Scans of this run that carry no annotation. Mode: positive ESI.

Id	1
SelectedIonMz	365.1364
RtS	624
• 243.0982[9.25]
• 365.1363[100.00]

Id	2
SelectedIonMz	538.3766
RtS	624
• 282.2780[19.14]
• 318.7921[16.54]
• 336.8004[25.10]
• 363.7902[12.83]
• 381.8003[30.71]
• 408.7905[17.33]
• 426.7993[32.57]
• 471.7905[13.66]
• 489.8042[15.50]
• 538.3790[100.00]

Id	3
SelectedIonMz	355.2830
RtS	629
• 103.0764[3.99]
• 105.0325[5.15]
• 353.2678[4.18]
• 355.2826[100.00]

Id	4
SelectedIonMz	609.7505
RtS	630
• 174.0720[5.68]
• 203.0946[5.92]
• 249.0632[6.81]
• 307.1049[4.49]
• 389.2547[9.16]
• 409.2621[4.98]
• 447.2935[8.98]
• 505.3293[7.89]
• 563.3762[9.16]
• 609.7492[100.00]

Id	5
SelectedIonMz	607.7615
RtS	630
• 117.0922[58.45]
• 174.0725[100.00]
• 175.1331[57.86]
• 203.0936[71.63]
• 232.1158[85.69]
• 261.1353[57.86]
• 389.2501[65.04]
• 447.2914[56.59]
• 467.3083[54.79]
• 505.3358[58.45]

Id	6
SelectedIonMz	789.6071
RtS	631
• 89.0592[0.88]
• 99.0802[0.61]
• 108.0886[0.72]
• 117.0915[0.79]
• 133.0878[1.44]
• 134.0907[0.85]
• 177.1123[0.74]
• 233.1744[0.77]
• 786.6689[0.71]
• 789.6078[100.00]

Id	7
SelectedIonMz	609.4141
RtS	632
• 117.0906[5.70]
• 203.0929[4.43]
• 232.1146[5.72]
• 389.2523[5.62]
• 438.2876[4.58]
• 447.2917[8.31]
• 467.3097[3.93]
• 505.3355[7.49]
• 563.3793[7.87]
• 609.4144[100.00]

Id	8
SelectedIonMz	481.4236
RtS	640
• 479.2592[1.97]
• 481.4239[100.00]

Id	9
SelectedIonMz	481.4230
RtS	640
• 89.0587[2.31]
• 95.0870[2.43]
• 117.9585[3.09]
• 481.4223[100.00]

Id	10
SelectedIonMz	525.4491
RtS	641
• 522.6011[25.59]
• 523.2838[4.94]
• 523.6030[12.95]
• 525.4479[100.00]

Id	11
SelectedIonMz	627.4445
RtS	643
• 175.1340[48.07]
• 317.1733[68.80]
• 389.2496[57.13]
• 409.2682[58.20]
• 438.2843[52.93]
• 447.2921[100.00]
• 467.3074[53.81]
• 505.3385[74.32]
• 563.3770[70.90]
• 621.4197[90.53]

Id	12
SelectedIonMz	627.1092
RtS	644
• 117.0907[58.54]
• 175.1334[71.68]
• 313.1977[53.96]
• 389.2520[100.00]
• 409.2662[55.57]
• 438.2867[69.82]
• 447.2955[98.58]
• 505.3347[97.90]
• 563.3737[79.54]
• 621.4156[90.28]

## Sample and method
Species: Homo sapiens
Mass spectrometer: maXis
Preparation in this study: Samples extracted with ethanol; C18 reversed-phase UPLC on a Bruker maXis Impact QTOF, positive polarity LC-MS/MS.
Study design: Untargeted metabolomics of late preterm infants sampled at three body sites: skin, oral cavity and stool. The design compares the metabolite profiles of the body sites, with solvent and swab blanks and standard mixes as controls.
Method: C18 RP-UPLC maXis Impact positive mode
Clinical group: healthy late preterm infant
Material: oral cavity swab
